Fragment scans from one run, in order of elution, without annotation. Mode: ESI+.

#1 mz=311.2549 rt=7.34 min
[80.946 544]
[102.062 747]
[125.036 633]
[139.149 696]
[219.142 620]
[268.154 519]
[270.242 544]
[271.262 532]
[273.017 203]
[287.961 1000]

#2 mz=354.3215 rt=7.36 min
[114.085 437]
[129.071 464]
[135.087 331]
[175.975 371]
[214.971 384]
[241.102 457]
[286.906 358]
[288.924 371]
[313.292 344]
[338.343 1000]

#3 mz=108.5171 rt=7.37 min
[78.186 327]
[95.018 408]
[95.534 77]
[98.018 316]
[98.514 1000]
[98.607 179]
[99.014 102]
[99.333 56]
[99.513 337]
[100.280 179]

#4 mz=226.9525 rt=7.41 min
[80.950 249]
[90.975 1000]
[115.961 276]
[125.060 227]
[132.967 276]
[143.959 227]
[158.966 227]
[176.098 32]
[209.935 243]
[212.141 276]

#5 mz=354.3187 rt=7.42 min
[90.975 455]
[95.018 430]
[113.028 496]
[121.106 579]
[288.925 504]
[312.942 438]
[313.290 430]
[331.305 1000]
[332.313 595]
[354.322 620]

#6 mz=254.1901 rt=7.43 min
[81.068 459]
[97.097 295]
[135.006 500]
[139.982 312]
[147.125 394]
[163.986 361]
[184.950 336]
[220.878 541]
[250.873 287]
[254.190 1000]

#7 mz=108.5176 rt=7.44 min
[86.507 516]
[97.513 625]
[98.013 1000]
[98.512 469]

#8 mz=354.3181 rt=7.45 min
[95.084 347]
[99.062 361]
[131.089 264]
[158.970 299]
[222.050 347]
[302.889 361]
[311.172 410]
[331.302 333]
[338.343 312]
[354.318 1000]

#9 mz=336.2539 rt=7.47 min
[96.091 144]
[165.116 163]
[195.087 136]
[204.106 155]
[224.130 604]
[225.131 263]
[227.109 155]
[255.110 147]
[319.293 191]
[336.253 1000]

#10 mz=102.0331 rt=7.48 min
[79.017 511]
[88.022 585]
[97.029 1000]

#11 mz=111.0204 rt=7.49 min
[74.907 217]
[87.001 928]
[97.007 971]
[99.016 928]
[109.019 1000]

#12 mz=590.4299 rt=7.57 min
[283.837 179]
[328.232 248]
[339.225 393]
[358.878 262]
[395.815 290]
[556.260 214]
[563.901 283]
[573.396 393]
[588.440 310]
[590.426 1000]

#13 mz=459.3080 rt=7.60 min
[195.941 180]
[198.860 212]
[218.095 229]
[235.053 184]
[316.794 220]
[339.210 176]
[387.264 200]
[457.303 335]
[457.348 526]
[459.304 1000]

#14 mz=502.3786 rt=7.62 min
[209.943 237]
[244.839 245]
[260.979 197]
[289.938 185]
[332.818 189]
[386.869 221]
[395.365 201]
[424.353 233]
[500.085 237]
[502.383 1000]

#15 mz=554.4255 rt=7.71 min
[133.089 465]
[134.092 401]
[146.980 359]
[183.234 430]
[217.080 366]
[333.976 458]
[351.903 338]
[509.401 796]
[537.756 408]
[554.422 1000]

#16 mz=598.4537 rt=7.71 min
[165.924 313]
[177.115 333]
[184.895 393]
[232.873 313]
[253.901 367]
[258.119 313]
[307.765 413]
[337.875 453]
[498.286 360]
[598.448 1000]

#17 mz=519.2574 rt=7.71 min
[141.071 194]
[198.871 178]
[208.207 237]
[280.827 241]
[311.116 182]
[349.179 213]
[364.177 178]
[501.677 245]
[516.393 209]
[519.258 1000]

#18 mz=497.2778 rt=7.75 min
[113.142 895]
[184.909 592]
[188.094 1000]
[231.213 605]
[353.258 553]
[358.328 698]
[386.161 566]
[441.252 619]
[466.766 605]
[479.383 539]

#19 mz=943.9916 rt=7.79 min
[280.944 361]
[323.188 354]
[455.763 347]
[468.851 403]
[477.013 326]
[588.706 354]
[643.691 347]
[656.728 361]
[746.668 347]
[944.000 1000]

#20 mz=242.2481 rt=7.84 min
[91.121 262]
[127.154 373]
[131.089 365]
[135.080 349]
[179.023 484]
[183.153 460]
[220.019 349]
[227.156 397]
[242.249 1000]

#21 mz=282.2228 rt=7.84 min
[82.025 266]
[82.942 260]
[183.102 323]
[198.958 399]
[200.126 228]
[210.129 361]
[258.880 323]
[282.224 1000]

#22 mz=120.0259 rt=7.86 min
[91.049 897]
[101.939 956]
[110.059 1000]

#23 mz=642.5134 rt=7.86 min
[134.091 401]
[171.012 420]
[177.109 484]
[224.217 382]
[416.336 363]
[570.819 401]
[606.472 376]
[626.493 363]
[629.945 363]
[642.514 1000]

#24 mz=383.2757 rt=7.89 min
[175.031 448]
[226.952 393]
[254.751 598]
[268.144 551]
[284.152 495]
[308.051 617]
[314.949 448]
[353.217 570]
[380.172 393]
[383.277 1000]

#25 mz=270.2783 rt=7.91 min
[228.092 173]
[262.159 113]
[270.277 1000]

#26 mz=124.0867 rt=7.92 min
[86.113 24]
[124.088 1000]

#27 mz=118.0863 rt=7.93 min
[114.170 298]
[118.085 1000]

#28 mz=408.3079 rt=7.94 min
[89.066 533]
[113.964 458]
[155.110 500]
[170.979 425]
[196.125 467]
[212.130 417]
[216.770 533]
[222.112 1000]
[283.264 867]
[367.374 525]

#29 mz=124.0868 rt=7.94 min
[100.027 304]
[124.089 1000]

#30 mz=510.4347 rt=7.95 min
[90.059 142]
[97.099 140]
[133.084 225]
[266.141 151]
[283.176 263]
[335.784 142]
[493.407 1000]
[494.418 369]
[495.420 193]
[510.431 652]

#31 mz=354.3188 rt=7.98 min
[99.063 207]
[125.133 314]
[147.081 296]
[286.859 188]
[295.092 230]
[307.675 277]
[313.291 230]
[331.303 1000]
[349.316 202]
[352.194 277]

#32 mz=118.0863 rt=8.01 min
[86.697 238]
[118.088 1000]

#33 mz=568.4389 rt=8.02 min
[82.944 276]
[133.081 194]
[226.950 216]
[327.201 198]
[429.298 208]
[525.431 194]
[537.009 212]
[540.511 332]
[565.956 219]
[568.443 1000]

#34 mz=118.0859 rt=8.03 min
[81.013 192]
[106.065 84]
[118.087 1000]

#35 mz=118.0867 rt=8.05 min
[97.544 314]
[100.778 109]
[118.086 1000]

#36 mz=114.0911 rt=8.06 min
[102.012 424]
[114.091 1000]

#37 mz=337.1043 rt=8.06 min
[95.012 28]
[196.863 157]
[208.888 226]
[226.175 226]
[296.073 194]
[319.297 369]
[335.213 184]
[337.107 1000]

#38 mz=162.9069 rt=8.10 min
[115.964 727]
[116.073 1000]
[132.013 618]
[132.969 345]
[146.971 745]
[148.961 709]

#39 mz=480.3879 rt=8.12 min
[120.975 440]
[125.031 384]
[227.954 328]
[239.992 368]
[267.156 352]
[302.802 328]
[399.156 408]
[433.245 408]
[435.366 1000]
[480.390 936]

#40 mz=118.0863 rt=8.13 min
[114.953 527]
[115.019 146]
[118.085 1000]

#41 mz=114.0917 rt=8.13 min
[76.789 25]
[109.670 86]
[114.092 1000]

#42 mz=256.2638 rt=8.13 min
[80.945 98]
[98.100 102]
[101.060 106]
[111.077 110]
[115.963 110]
[120.983 147]
[123.114 94]
[137.102 112]
[237.222 125]
[256.264 1000]

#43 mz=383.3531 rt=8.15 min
[107.083 306]
[109.100 659]
[127.113 1000]
[239.154 312]
[321.278 237]
[335.919 191]
[338.306 301]
[360.329 225]
[364.792 283]
[383.356 249]

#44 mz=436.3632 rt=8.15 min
[89.055 469]
[169.195 452]
[181.950 539]
[184.895 435]
[235.947 539]
[285.280 530]
[321.859 530]
[390.804 478]
[391.354 1000]
[395.222 443]

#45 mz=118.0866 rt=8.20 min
[117.956 140]
[118.086 1000]

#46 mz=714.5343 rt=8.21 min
[133.088 372]
[177.126 318]
[184.080 406]
[211.241 487]
[226.947 318]
[233.219 351]
[265.164 439]
[492.993 473]
[554.649 385]
[714.537 1000]

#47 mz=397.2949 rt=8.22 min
[96.079 359]
[239.736 374]
[252.172 496]
[255.914 473]
[319.236 427]
[351.842 321]
[359.763 588]
[370.804 321]
[381.830 328]
[397.292 1000]

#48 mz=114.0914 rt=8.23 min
[96.083 270]
[114.090 1000]

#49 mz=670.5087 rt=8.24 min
[127.141 319]
[182.895 319]
[186.122 363]
[221.135 363]
[224.161 335]
[231.122 467]
[249.144 363]
[281.871 335]
[389.259 599]
[670.516 1000]

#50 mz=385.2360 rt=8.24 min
[146.015 396]
[188.915 500]
[233.914 448]
[267.097 371]
[338.346 440]
[359.827 379]
[361.825 422]
[383.246 535]
[383.317 388]
[385.235 1000]

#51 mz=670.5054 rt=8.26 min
[89.058 725]
[125.133 436]
[133.086 812]
[229.087 429]
[244.170 705]
[302.204 463]
[360.759 570]
[456.336 477]
[503.345 403]
[670.509 1000]

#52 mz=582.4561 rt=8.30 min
[89.064 164]
[184.887 139]
[205.141 150]
[284.829 130]
[349.811 135]
[412.109 130]
[451.753 123]
[454.762 121]
[488.809 132]
[582.458 1000]

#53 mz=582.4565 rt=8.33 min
[89.062 419]
[133.091 381]
[360.292 374]
[387.331 562]
[421.364 361]
[493.399 413]
[516.732 394]
[537.443 387]
[572.012 355]
[582.454 1000]

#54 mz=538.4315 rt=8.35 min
[156.953 283]
[283.178 341]
[304.843 314]
[311.161 283]
[377.329 310]
[391.194 279]
[451.863 319]
[493.417 425]
[502.555 283]
[538.432 1000]

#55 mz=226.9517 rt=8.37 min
[90.978 428]
[143.955 1000]
[158.970 373]
[163.966 833]
[184.963 460]
[202.971 500]
[206.939 508]
[210.924 437]
[225.135 254]

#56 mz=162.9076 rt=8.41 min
[105.031 630]
[114.957 467]
[117.961 554]
[118.966 707]
[127.096 543]
[130.024 1000]
[135.966 391]
[159.978 717]
[162.909 511]

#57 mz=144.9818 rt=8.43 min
[103.056 500]
[104.045 963]
[121.968 1000]

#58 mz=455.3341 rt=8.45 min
[121.106 405]
[140.069 285]
[181.053 348]
[184.882 266]
[198.843 272]
[284.816 538]
[289.904 247]
[335.799 316]
[453.741 386]
[455.333 1000]

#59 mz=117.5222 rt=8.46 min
[91.062 1000]

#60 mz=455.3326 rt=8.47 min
[90.975 787]
[168.041 918]
[252.882 787]
[261.905 771]
[287.162 590]
[311.084 721]
[344.768 1000]
[406.891 738]
[426.453 787]
[444.183 640]

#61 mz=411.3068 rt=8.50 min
[96.920 150]
[113.013 277]
[151.008 277]
[258.893 155]
[279.101 159]
[284.906 273]
[362.771 200]
[363.112 282]
[409.787 227]
[411.305 1000]

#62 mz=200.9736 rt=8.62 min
[93.951 271]
[138.968 290]
[142.969 407]
[156.981 809]
[159.949 444]
[175.000 432]
[177.958 296]
[182.957 327]
[190.992 432]
[200.973 1000]

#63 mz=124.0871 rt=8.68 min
[108.081 84]
[124.087 1000]

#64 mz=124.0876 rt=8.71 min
[81.056 147]
[107.062 46]
[120.143 98]
[124.086 1000]

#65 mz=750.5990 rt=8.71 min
[213.258 271]
[265.171 236]
[283.258 275]
[311.067 190]
[360.325 209]
[392.831 190]
[413.268 1000]
[413.308 213]
[414.278 481]
[437.792 190]

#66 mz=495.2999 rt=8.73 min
[90.977 78]
[133.095 72]
[158.961 105]
[168.036 59]
[226.953 58]
[365.848 57]
[418.725 84]
[466.796 60]
[493.218 56]
[495.300 1000]

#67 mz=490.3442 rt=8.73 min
[249.067 502]
[250.067 349]
[305.135 300]
[361.192 490]
[362.198 203]
[417.256 376]
[426.801 220]
[473.316 1000]
[474.316 458]
[475.326 233]

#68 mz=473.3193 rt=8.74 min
[91.967 395]
[124.040 400]
[196.852 355]
[234.030 367]
[249.069 739]
[303.238 344]
[305.126 722]
[361.192 656]
[417.252 472]
[473.318 1000]

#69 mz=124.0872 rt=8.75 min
[92.869 188]
[124.087 1000]

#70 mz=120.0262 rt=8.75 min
[99.511 1000]
[101.195 310]
[101.258 103]
[108.517 445]
[109.516 500]
[112.018 469]
[116.971 278]

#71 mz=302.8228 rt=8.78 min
[162.909 1000]
[164.909 496]
[215.867 412]
[233.896 462]
[243.891 437]
[251.923 504]
[261.898 386]
[263.894 504]
[279.901 521]
[284.276 454]

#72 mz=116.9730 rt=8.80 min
[85.587 516]
[99.948 1000]
[111.736 436]

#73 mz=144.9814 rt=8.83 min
[104.046 584]
[121.970 1000]
[124.073 456]
[131.967 328]
[133.013 464]
[144.983 664]

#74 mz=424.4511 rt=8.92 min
[90.979 425]
[133.088 475]
[185.886 446]
[190.899 374]
[199.132 425]
[229.102 410]
[271.158 403]
[361.814 374]
[401.795 403]
[424.453 1000]

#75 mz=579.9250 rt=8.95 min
[81.031 605]
[115.112 1000]
[211.037 452]
[214.155 669]
[243.178 500]
[302.958 613]
[308.935 573]
[311.221 468]
[486.350 548]
[544.749 500]

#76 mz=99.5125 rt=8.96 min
[91.108 51]
[97.007 1000]
[98.008 551]

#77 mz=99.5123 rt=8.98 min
[79.319 157]
[98.006 1000]
[99.513 916]

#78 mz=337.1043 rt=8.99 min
[114.094 972]
[169.053 549]
[184.901 620]
[243.888 916]
[296.207 605]
[311.902 380]
[334.013 394]
[335.177 563]
[337.104 1000]

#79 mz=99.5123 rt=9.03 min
[88.005 1000]
[97.009 859]

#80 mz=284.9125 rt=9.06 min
[90.975 576]
[192.872 333]
[216.923 341]
[219.975 432]
[230.887 417]
[244.889 333]
[263.895 1000]
[272.764 583]
[279.906 629]
[280.908 379]

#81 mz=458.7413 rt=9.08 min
[120.988 759]
[184.898 569]
[309.194 1000]
[327.052 845]
[344.769 880]
[350.808 569]
[444.109 569]
[451.770 552]
[456.332 862]
[456.383 811]

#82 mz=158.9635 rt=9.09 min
[90.975 1000]
[135.966 49]
[158.965 286]

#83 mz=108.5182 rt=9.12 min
[97.009 535]
[98.455 172]
[99.511 1000]
[100.014 750]
[101.454 379]
[108.518 552]

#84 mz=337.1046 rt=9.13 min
[180.922 504]
[188.904 256]
[190.904 521]
[219.872 471]
[293.967 355]
[297.811 430]
[298.878 198]
[326.919 289]
[337.105 1000]

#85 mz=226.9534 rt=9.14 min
[90.977 858]
[98.963 646]
[115.959 531]
[127.978 496]
[143.959 558]
[158.966 1000]
[184.034 513]
[203.003 513]
[211.124 531]
[226.950 487]

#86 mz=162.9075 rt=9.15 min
[100.920 53]
[114.955 265]
[117.957 327]
[130.017 540]
[139.968 407]
[150.955 319]
[162.906 1000]

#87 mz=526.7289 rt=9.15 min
[81.068 361]
[110.072 381]
[190.905 1000]
[203.173 381]
[254.973 381]
[328.895 401]
[362.328 571]
[381.340 449]
[439.295 361]
[502.903 428]

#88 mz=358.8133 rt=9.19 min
[163.074 343]
[163.091 385]
[190.900 1000]
[208.913 265]
[323.806 241]
[357.138 374]
[357.248 289]

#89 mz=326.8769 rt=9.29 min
[90.978 1000]
[158.982 321]
[194.877 346]
[261.922 434]
[262.903 333]
[280.912 428]
[282.900 340]
[287.310 346]
[304.909 327]
[324.816 352]

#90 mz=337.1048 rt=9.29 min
[98.079 463]
[106.032 326]
[125.098 366]
[151.099 274]
[168.036 240]
[190.901 269]
[277.171 326]
[279.895 274]
[298.321 223]
[337.105 1000]

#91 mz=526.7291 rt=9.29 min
[161.120 234]
[190.903 1000]
[191.901 247]
[198.079 225]
[226.180 256]
[309.057 220]
[342.772 304]
[347.264 238]
[410.923 238]
[414.764 256]

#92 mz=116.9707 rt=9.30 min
[115.961 848]
[116.970 1000]

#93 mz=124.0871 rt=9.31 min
[82.948 48]
[124.087 1000]

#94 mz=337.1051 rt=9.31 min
[80.949 287]
[89.002 337]
[111.121 376]
[168.033 391]
[183.110 346]
[190.903 257]
[209.124 292]
[254.250 233]
[270.896 248]
[337.102 1000]

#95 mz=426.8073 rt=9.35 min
[90.976 1000]
[190.021 487]
[190.918 459]
[258.896 451]
[260.835 523]
[310.832 477]
[373.385 613]
[381.795 424]
[389.011 523]
[425.283 730]

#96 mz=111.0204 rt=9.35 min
[79.002 471]
[88.005 443]
[97.010 514]
[98.961 314]
[100.010 279]
[101.014 364]
[106.012 371]
[107.013 578]
[109.019 1000]
[111.023 543]

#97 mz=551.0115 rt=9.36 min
[95.015 367]
[228.197 373]
[265.161 420]
[265.939 353]
[268.936 353]
[296.173 447]
[387.182 380]
[527.985 1000]
[536.998 586]
[539.491 447]

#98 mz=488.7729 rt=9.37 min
[190.871 842]
[206.899 1000]
[226.953 684]
[233.076 737]
[237.145 895]
[265.790 697]
[273.789 842]
[284.802 724]
[296.173 750]
[330.816 790]

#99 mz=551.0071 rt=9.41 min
[82.946 672]
[95.014 454]
[162.909 504]
[181.953 487]
[218.918 605]
[254.831 471]
[364.170 437]
[497.305 1000]
[537.000 513]
[539.500 504]

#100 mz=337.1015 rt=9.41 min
[82.921 230]
[82.948 1000]
[148.944 378]
[161.112 527]
[180.922 648]
[249.050 945]
[253.031 149]
[269.860 662]
[321.314 622]
[335.253 635]

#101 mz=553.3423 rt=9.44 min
[216.927 362]
[323.835 214]
[392.839 210]
[497.279 1000]
[498.277 380]
[527.996 217]
[529.079 254]
[530.497 272]
[537.992 319]
[550.630 217]

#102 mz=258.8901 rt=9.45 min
[90.976 1000]
[91.979 521]
[108.986 447]
[192.826 49]
[223.988 285]
[241.148 431]
[253.908 325]
[257.133 390]

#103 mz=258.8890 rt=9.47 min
[90.976 1000]
[176.117 258]
[183.088 328]
[230.893 508]
[233.896 352]

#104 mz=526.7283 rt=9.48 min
[119.084 335]
[133.086 421]
[184.884 342]
[190.900 1000]
[208.910 372]
[295.892 329]
[315.295 372]
[354.803 366]
[448.703 421]
[458.836 329]

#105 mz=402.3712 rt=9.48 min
[149.014 281]
[151.099 291]
[252.873 281]
[254.830 257]
[266.152 257]
[332.818 257]
[334.837 252]
[400.223 301]
[400.310 296]
[402.373 1000]

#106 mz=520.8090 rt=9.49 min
[190.899 803]
[226.951 774]
[252.914 732]
[282.809 704]
[290.835 873]
[291.841 718]
[308.833 831]
[332.872 1000]
[351.262 718]
[409.759 718]

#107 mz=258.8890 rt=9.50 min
[90.978 1000]
[191.908 469]
[228.897 531]
[234.897 323]
[255.898 385]

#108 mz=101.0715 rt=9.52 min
[84.880 175]
[98.506 208]
[101.070 1000]

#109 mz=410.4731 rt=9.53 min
[88.976 511]
[107.967 532]
[173.148 426]
[180.914 457]
[184.890 617]
[190.918 777]
[208.914 500]
[243.938 511]
[370.785 447]
[410.469 1000]

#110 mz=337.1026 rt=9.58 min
[101.058 444]
[156.140 207]
[169.055 272]
[177.166 142]
[180.868 296]
[182.892 172]
[190.898 609]
[202.094 379]
[319.169 231]
[337.106 1000]

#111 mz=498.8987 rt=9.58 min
[158.968 449]
[184.895 475]
[226.957 551]
[267.930 424]
[284.812 1000]
[301.171 441]
[352.799 373]
[404.321 508]
[484.427 475]
[496.383 407]

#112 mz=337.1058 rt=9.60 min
[91.000 295]
[147.115 308]
[168.039 282]
[231.930 442]
[241.905 256]
[242.939 276]
[268.858 365]
[296.313 256]
[335.228 333]
[337.109 1000]

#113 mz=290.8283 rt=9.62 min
[80.945 372]
[90.977 446]
[184.892 1000]
[189.071 331]
[202.912 545]
[221.920 438]
[233.951 438]
[242.855 488]
[244.838 496]
[244.876 397]

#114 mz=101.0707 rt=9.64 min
[92.659 339]
[101.069 1000]

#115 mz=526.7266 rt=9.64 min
[80.950 478]
[82.945 522]
[185.884 355]
[190.901 1000]
[242.843 717]
[343.865 348]
[344.821 413]
[353.801 391]
[412.755 348]
[446.723 507]

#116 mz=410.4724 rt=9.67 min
[96.920 240]
[134.090 236]
[190.898 208]
[216.920 368]
[226.947 168]
[301.058 200]
[358.818 172]
[362.870 208]
[363.313 192]
[410.472 1000]

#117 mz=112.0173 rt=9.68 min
[86.936 1000]
[100.010 245]
[100.117 388]

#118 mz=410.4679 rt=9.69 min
[172.072 340]
[190.901 256]
[206.896 251]
[207.019 251]
[218.915 428]
[226.953 261]
[297.838 276]
[358.821 384]
[386.259 281]
[410.472 1000]

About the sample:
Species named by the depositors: Homo sapiens
Mass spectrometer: maXis
Preparation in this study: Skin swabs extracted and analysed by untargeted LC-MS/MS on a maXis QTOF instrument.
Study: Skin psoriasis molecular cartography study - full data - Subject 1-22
